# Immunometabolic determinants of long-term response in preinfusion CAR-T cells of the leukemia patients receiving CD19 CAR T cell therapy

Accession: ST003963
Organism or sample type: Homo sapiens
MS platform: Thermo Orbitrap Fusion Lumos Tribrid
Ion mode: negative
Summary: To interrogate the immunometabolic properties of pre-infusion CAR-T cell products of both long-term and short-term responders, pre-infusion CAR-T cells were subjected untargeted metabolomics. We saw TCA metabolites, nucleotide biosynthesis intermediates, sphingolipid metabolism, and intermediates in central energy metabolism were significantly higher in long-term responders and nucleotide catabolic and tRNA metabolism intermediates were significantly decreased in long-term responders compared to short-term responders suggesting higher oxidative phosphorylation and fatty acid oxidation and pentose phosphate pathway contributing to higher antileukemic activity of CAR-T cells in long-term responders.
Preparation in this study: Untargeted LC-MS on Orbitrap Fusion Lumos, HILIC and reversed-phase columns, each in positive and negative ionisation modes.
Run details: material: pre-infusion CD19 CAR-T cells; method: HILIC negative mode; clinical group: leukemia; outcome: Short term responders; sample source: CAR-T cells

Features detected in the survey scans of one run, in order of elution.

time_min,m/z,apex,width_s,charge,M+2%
5.62,88.067,6.1e4,17,-,-
5.62,276.932,5.0e4,12,-,-
5.62,162.982,4.6e4,17,-,-
5.62,159.030,4.1e4,35,-,-
5.62,599.321,3.9e4,4,-,-
5.63,130.957,1.3e5,23,-,-
5.63,120.060,1.2e5,19,-,-
5.63,142.051,9.4e4,35,-,-
5.63,106.078,8.0e4,19,-,-
5.63,150.067,5.9e4,22,-,-
5.63,89.007,4.0e4,20,-,-
5.63,127.944,3.9e4,11,-,-
5.63,102.028,3.5e4,18,-,-
5.64,103.004,1.8e5,16,-,-
5.64,150.042,7.0e4,7,-,-
5.64,132.954,4.4e4,19,-,-
5.65,75.011,3.4e4,3,-,-
5.66,104.010,4.1e4,15,-,-
5.67,173.082,1.0e5,19,-,-
5.67,170.046,4.0e4,33,-,-
5.68,288.909,1.8e5,6,-,-
5.68,202.057,1.3e5,4,-,-
5.68,292.891,1.1e5,6,-,-
5.68,364.889,1.1e5,6,1,49
5.68,370.869,8.0e4,8,-,-
5.68,219.855,6.7e4,5,-,-
5.68,221.852,5.4e4,6,-,-
5.68,234.922,3.8e4,5,-,-
5.68,196.877,3.2e4,6,-,-
5.69,96.970,2.2e5,4,-,-
5.69,159.066,1.5e5,30,-,-
5.69,110.899,1.2e5,5,-,-
5.69,78.959,9.6e4,4,-,-
5.69,132.946,4.4e4,4,-,-
5.70,201.803,3.2e5,4,-,-
5.70,194.906,2.6e5,6,-,-
5.70,173.004,2.2e5,28,-,-
5.70,132.900,1.8e5,6,-,-
5.70,116.010,1.7e5,4,-,-
5.70,202.061,1.6e5,7,-,-
5.70,174.840,1.4e5,4,-,-
5.70,172.843,1.3e5,5,-,-
5.70,201.683,1.1e5,4,-,-
5.70,91.030,1.1e5,20,-,-
5.70,193.816,9.3e4,4,-,-
5.70,157.863,8.9e4,4,-,-
5.70,175.001,8.0e4,27,-,-
5.70,215.092,8.0e4,8,-,-
5.70,321.065,7.8e4,3,-,-
5.70,154.869,7.0e4,6,-,-
5.70,202.038,6.9e4,3,-,-
5.70,156.866,6.7e4,5,-,-
5.70,173.046,6.3e4,11,-,-
5.70,442.142,6.3e4,4,-,-
5.70,217.858,6.1e4,3,-,-
5.70,202.473,6.0e4,5,-,-
5.70,363.070,5.8e4,4,-,-
5.70,176.837,5.8e4,4,-,-
5.70,146.867,5.4e4,4,-,-
5.70,147.030,5.3e4,29,-,-
5.70,144.870,5.3e4,5,-,-
5.70,220.971,5.1e4,4,-,-
5.70,469.142,4.4e4,4,-,-
5.70,231.088,4.4e4,12,-,-
5.70,245.103,4.2e4,9,-,-
5.70,122.976,3.8e4,8,-,-
5.70,168.836,3.7e4,4,-,-
5.70,151.874,3.5e4,5,-,-
5.70,238.913,3.5e4,4,-,-
5.70,243.124,3.4e4,3,-,-
5.70,89.814,3.4e4,4,-,-
5.70,228.160,3.3e4,8,-,-
5.70,301.051,3.3e4,3,-,-
5.70,158.082,3.0e4,31,-,-
5.71,135.945,2.7e5,19,-,-
5.71,239.905,2.2e5,7,1,75
5.71,275.036,2.0e5,4,-,-
5.71,371.105,2.0e5,4,1,32
5.71,108.902,1.7e5,5,-,-
5.71,96.922,1.5e5,4,-,-
5.71,137.941,1.1e5,5,-,-
5.71,117.929,1.1e5,6,-,-
5.71,152.884,8.5e4,3,-,-
5.71,195.045,8.4e4,5,-,-
5.71,277.033,8.1e4,4,-,-
5.71,162.842,8.1e4,8,-,-
5.71,260.071,6.8e4,5,-,-
5.71,268.801,6.3e4,2,-,-
5.71,215.861,6.3e4,3,-,-
5.71,267.054,6.1e4,4,-,-
5.71,398.104,5.5e4,4,-,-
5.71,295.085,5.5e4,5,-,-
5.71,129.994,5.4e4,3,-,-
5.71,242.176,5.3e4,27,-,-
5.71,224.024,4.9e4,3,-,-
5.71,226.021,4.8e4,4,-,-
5.71,210.842,4.7e4,3,-,-
5.71,335.080,4.6e4,4,-,-
5.71,236.953,4.6e4,3,-,-
5.71,540.179,4.5e4,4,-,-
